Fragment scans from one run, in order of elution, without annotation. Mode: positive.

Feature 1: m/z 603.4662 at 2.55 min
strong (>30%): 603.469 321.211
medium (5-30%): 339.217
weak (<5%): 585.366 543.372 339.227

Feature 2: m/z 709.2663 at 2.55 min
strong (>30%): 709.270 427.013
medium (5-30%): 445.028 324.908 232.981
weak (<5%): 366.958

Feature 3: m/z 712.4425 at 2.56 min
strong (>30%): 712.452
medium (5-30%): 653.380 637.307 529.389
weak (<5%): 694.347 694.254 653.418 638.329 581.247 529.412 529.341 525.181 518.386 441.992 430.015 184.075

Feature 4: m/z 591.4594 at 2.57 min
strong (>30%): 591.461
medium (5-30%): 574.451 321.212 311.220
weak (<5%): 573.455 573.424 555.429 531.289 339.252 311.244 165.034 113.002

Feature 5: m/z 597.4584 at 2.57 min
strong (>30%): 597.454
medium (5-30%): 579.501 537.234 537.213 314.987
weak (<5%): 579.468 537.323 537.173 452.281 448.409 403.361 402.195 279.229 219.179 97.109

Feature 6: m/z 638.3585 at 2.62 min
strong (>30%): 582.247
medium (5-30%): 581.243 526.184 525.181 470.121 394.091 393.087 337.024
weak (<5%): 338.027

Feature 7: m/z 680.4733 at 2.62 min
strong (>30%): 639.312 582.247 184.073
medium (5-30%): 638.309 583.248 581.239 526.187 525.182 470.127 394.088 393.095 338.027 337.025
weak (<5%): 469.115

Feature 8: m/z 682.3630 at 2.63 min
strong (>30%): 682.363
medium (5-30%): 637.305 581.243
weak (<5%): 525.177 393.086

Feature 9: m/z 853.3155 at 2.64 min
strong (>30%): 853.317 659.287 217.018

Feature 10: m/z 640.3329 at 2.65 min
strong (>30%): 584.250
medium (5-30%): 583.250 528.191 527.189
weak (<5%): 582.240 472.129 471.130 395.089 340.032 339.027 338.026

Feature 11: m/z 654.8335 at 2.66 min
strong (>30%): 637.306 581.243
medium (5-30%): 638.310 582.248 525.180
weak (<5%): 393.087 337.024

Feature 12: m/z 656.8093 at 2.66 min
strong (>30%): 639.314 637.305 581.245
medium (5-30%): 656.818 583.251 582.242 527.191 526.183 525.183 469.121 393.084 337.027
weak (<5%): 654.328 638.318

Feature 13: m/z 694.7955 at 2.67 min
strong (>30%): 637.310 579.534
medium (5-30%): 694.804 686.287 656.285 634.439
weak (<5%): 581.260

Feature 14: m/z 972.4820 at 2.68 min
strong (>30%): 637.307
medium (5-30%): 972.485 654.332 581.245

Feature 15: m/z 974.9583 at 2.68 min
strong (>30%): 974.958 659.289 637.305
medium (5-30%): 654.333 638.316 581.244
weak (<5%): 639.322 525.173

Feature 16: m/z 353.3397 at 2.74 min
strong (>30%): 353.343 293.005 232.985
medium (5-30%): 311.015 293.204 252.133 250.995 233.000 195.037 191.177 148.888 146.872 137.132 127.087
weak (<5%): 251.235 233.988 109.109 97.100

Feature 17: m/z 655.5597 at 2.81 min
strong (>30%): 638.308 582.246
medium (5-30%): 655.563 581.241 526.189 394.093
weak (<5%): 526.172 461.358 393.083 59.064

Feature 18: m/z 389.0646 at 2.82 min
strong (>30%): 195.036 116.968
medium (5-30%): 371.056
weak (<5%): 389.066 134.978

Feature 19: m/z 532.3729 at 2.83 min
strong (>30%): 532.379 473.299
weak (<5%): 473.274 104.106

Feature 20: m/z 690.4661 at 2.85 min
strong (>30%): 690.470
medium (5-30%): 630.328 184.074
weak (<5%): 688.272 220.173 219.170 184.099

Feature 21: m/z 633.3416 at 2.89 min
strong (>30%): 633.337 571.208
medium (5-30%): 631.326 498.155 427.161 299.138 59.064
weak (<5%): 299.163 195.038

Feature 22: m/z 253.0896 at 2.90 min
strong (>30%): 195.036 116.968 59.064
medium (5-30%): 253.090 134.981
weak (<5%): 152.987 114.953

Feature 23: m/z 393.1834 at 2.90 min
strong (>30%): 393.188 203.044
medium (5-30%): 217.014 195.037 166.076 165.079 149.045 149.024

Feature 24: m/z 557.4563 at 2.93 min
strong (>30%): 557.454
medium (5-30%): 283.055
weak (<5%): 539.465 521.424 374.103 267.998 256.968 219.059 210.034 201.162 195.036 119.083 59.064

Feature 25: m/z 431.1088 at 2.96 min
strong (>30%): 237.083 195.036
medium (5-30%): 431.110 134.980 116.970

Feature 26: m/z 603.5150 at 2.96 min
strong (>30%): 603.515 323.277
medium (5-30%): 435.173
weak (<5%): 545.283 305.261 59.067

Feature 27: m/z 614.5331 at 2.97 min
strong (>30%): 579.503 317.270 299.257 281.247 263.239
medium (5-30%): 597.516 597.506 579.539 561.493 245.229 149.132 139.113
weak (<5%): 207.174 147.116 97.105

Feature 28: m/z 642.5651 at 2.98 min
strong (>30%): 642.565
medium (5-30%): 317.261 299.272 281.248
weak (<5%): 640.491 362.238 263.232

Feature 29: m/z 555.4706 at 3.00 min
strong (>30%): 372.103 371.100 356.071 223.063
medium (5-30%): 555.471 282.052 281.049 268.003 267.005 224.065 207.031 73.047 59.063
weak (<5%): 355.062 208.029 195.044 59.079

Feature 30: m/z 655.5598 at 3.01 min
strong (>30%): 655.562
medium (5-30%): 638.311 620.301 582.249 59.064
weak (<5%): 444.341

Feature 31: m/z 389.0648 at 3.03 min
strong (>30%): 195.036 116.968
medium (5-30%): 371.055
weak (<5%): 389.064 134.978

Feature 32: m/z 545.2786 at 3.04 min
strong (>30%): 545.278 435.172 229.002
medium (5-30%): 183.042 165.031
weak (<5%): 379.103

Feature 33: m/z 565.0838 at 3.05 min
strong (>30%): 371.054 195.035
medium (5-30%): 565.087 329.006 310.998
weak (<5%): 268.946 116.970

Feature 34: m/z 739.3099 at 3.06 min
strong (>30%): 739.310 435.163 195.035
weak (<5%): 116.967

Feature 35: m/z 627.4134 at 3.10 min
strong (>30%): 434.367 219.175
medium (5-30%): 167.071

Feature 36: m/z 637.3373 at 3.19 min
strong (>30%): 577.274 503.237
medium (5-30%): 619.007 581.242 525.180 517.255 442.990 325.029 232.983
weak (<5%): 559.274 441.981 393.085 293.007

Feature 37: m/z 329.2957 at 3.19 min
strong (>30%): 329.295
medium (5-30%): 293.003 232.982
weak (<5%): 273.273 269.252 195.031 131.106 98.983 71.087 57.074

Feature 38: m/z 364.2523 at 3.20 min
strong (>30%): 323.226
medium (5-30%): 347.304 341.233 329.291 255.255

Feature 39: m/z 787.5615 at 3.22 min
strong (>30%): 787.561 727.536 443.268
medium (5-30%): 653.499 635.493 401.256 383.245 309.209
weak (<5%): 327.221

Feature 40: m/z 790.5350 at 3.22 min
strong (>30%): 790.534 446.242
medium (5-30%): 730.543 653.507 383.246 309.209
weak (<5%): 772.554 727.536 635.486 605.550 444.278 443.266 184.074

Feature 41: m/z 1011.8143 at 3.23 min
strong (>30%): 1011.811 667.518
medium (5-30%): 727.536 309.210
weak (<5%): 653.500

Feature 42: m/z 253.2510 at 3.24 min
strong (>30%): 195.036 116.969 59.064
medium (5-30%): 134.980
weak (<5%): 152.990 114.953

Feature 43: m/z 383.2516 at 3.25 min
strong (>30%): 323.226
medium (5-30%): 341.237 322.196

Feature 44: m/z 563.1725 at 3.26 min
strong (>30%): 563.169
medium (5-30%): 533.195 533.164 117.011
weak (<5%): 533.149

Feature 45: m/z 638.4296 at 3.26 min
strong (>30%): 638.429
medium (5-30%): 582.236 578.271 518.259 232.986 59.065
weak (<5%): 504.254 504.232 503.249 444.244 233.983 59.079

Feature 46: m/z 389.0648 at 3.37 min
strong (>30%): 195.036 116.969
medium (5-30%): 389.066 371.055 134.978

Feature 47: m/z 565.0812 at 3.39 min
strong (>30%): 371.054
medium (5-30%): 565.080 329.008 310.997 195.036
weak (<5%): 268.949 116.968

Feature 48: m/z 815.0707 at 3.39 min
strong (>30%): 815.072 797.058 621.038 603.026 427.015
medium (5-30%): 621.069 445.017
weak (<5%): 601.074

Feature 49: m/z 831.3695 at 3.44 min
strong (>30%): 831.374
medium (5-30%): 813.049 637.335 619.005 618.006 195.035
weak (<5%): 636.013 581.275 576.994 441.987 427.008 116.968

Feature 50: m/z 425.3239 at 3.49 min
strong (>30%): 425.323
medium (5-30%): 407.341 406.960 365.066 324.232 195.038
weak (<5%): 365.046 364.993 327.288 321.047 231.042 196.037 155.007 149.023 59.063

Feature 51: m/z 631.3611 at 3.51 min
strong (>30%): 631.361 219.175
medium (5-30%): 372.111 363.087 283.050 195.035
weak (<5%): 571.265 525.022 437.119 279.039 223.086 201.042

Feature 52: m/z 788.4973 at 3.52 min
strong (>30%): 788.488 184.074
medium (5-30%): 770.536 728.371 195.035 59.064
weak (<5%): 786.034 786.016 770.558 746.204 400.267

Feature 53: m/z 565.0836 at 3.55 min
strong (>30%): 371.054 195.036
medium (5-30%): 565.081 329.005 310.996
weak (<5%): 353.046 268.951 116.968

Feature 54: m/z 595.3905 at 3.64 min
strong (>30%): 595.393 401.193 195.035
medium (5-30%): 577.489 390.975
weak (<5%): 560.486 559.484 535.206 289.071 116.969

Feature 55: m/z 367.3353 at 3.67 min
strong (>30%): 367.335 95.089
medium (5-30%): 173.079 109.099 59.073 59.062

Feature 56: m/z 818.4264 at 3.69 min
strong (>30%): 818.426
medium (5-30%): 758.336 59.066

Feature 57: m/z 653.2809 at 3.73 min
strong (>30%): 653.285 597.222
medium (5-30%): 541.169
weak (<5%): 597.246 593.175 541.148 485.104

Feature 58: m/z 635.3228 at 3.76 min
strong (>30%): 635.326
medium (5-30%): 579.281 579.261 523.200 467.144 440.977 355.883 219.174
weak (<5%): 575.203 383.308 361.103 319.202 279.111 271.201

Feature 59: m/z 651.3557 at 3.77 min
strong (>30%): 651.363
medium (5-30%): 595.297 571.206 353.191 195.037
weak (<5%): 235.171 195.050

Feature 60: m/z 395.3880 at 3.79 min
strong (>30%): 395.391 201.043
medium (5-30%): 378.252 293.011 255.256 235.241 232.985 219.056 195.037 150.025 148.888 140.988 116.970 98.942
weak (<5%): 377.379 294.012 159.003 146.872

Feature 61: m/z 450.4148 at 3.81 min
strong (>30%): 433.391 433.158 347.314 256.162
medium (5-30%): 433.148 349.173 248.987 232.987 195.035 151.096 125.060 116.975 84.083 59.062
weak (<5%): 266.995

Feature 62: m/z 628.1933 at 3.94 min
strong (>30%): 628.196 445.124 371.102 355.071
medium (5-30%): 611.191 429.091 341.015 297.083 281.053 266.997 223.065 207.035
weak (<5%): 593.154 267.012 241.074 73.048

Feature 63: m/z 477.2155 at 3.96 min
strong (>30%): 477.212 435.173 229.004
medium (5-30%): 435.201 417.147 312.900
weak (<5%): 183.049

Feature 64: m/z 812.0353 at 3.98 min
strong (>30%): 618.006
medium (5-30%): 812.034 515.898 441.985
weak (<5%): 575.953 533.907 355.875

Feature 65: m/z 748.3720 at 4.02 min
strong (>30%): 748.374
medium (5-30%): 542.205
weak (<5%): 712.356 688.389 486.142 478.243 448.240 448.217 378.201 378.186 341.102 340.130 322.122 294.086 284.074 238.024 193.040 184.073

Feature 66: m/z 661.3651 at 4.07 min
strong (>30%): 195.036
medium (5-30%): 116.969

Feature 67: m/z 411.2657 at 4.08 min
strong (>30%): 217.017
medium (5-30%): 411.265 355.209 231.078 175.016

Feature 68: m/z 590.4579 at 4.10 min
strong (>30%): 590.453
medium (5-30%): 396.079 202.055 125.005
weak (<5%): 104.108

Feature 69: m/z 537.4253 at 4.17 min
strong (>30%): 537.425
medium (5-30%): 477.326 195.037 59.072
weak (<5%): 477.219 238.998 59.067 59.060

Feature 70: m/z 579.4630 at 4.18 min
strong (>30%): 579.461
medium (5-30%): 543.476
weak (<5%): 577.626 561.493 487.421 385.223 385.072 281.240 195.036 177.090

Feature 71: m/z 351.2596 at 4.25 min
strong (>30%): 351.258 195.035
medium (5-30%): 307.203 232.981 217.019 149.033 149.021
weak (<5%): 157.087 157.077 127.084

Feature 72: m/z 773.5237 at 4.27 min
strong (>30%): 773.517 579.459
medium (5-30%): 673.244
weak (<5%): 677.416 579.435 219.172 195.036 184.078

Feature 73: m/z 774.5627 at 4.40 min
strong (>30%): 774.559 756.556
medium (5-30%): 184.074

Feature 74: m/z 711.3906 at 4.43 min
strong (>30%): 711.388
medium (5-30%): 651.369 651.248 651.120 416.190
weak (<5%): 693.371 678.055 652.417 475.276 195.033 162.955 59.070 59.061

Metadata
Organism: Homo sapiens
Method: QTOF positive mode
Material: plasma
Project: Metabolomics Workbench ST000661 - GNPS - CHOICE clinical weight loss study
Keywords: Metabolomics Workbench, ST000661, MS analysis
MassIVE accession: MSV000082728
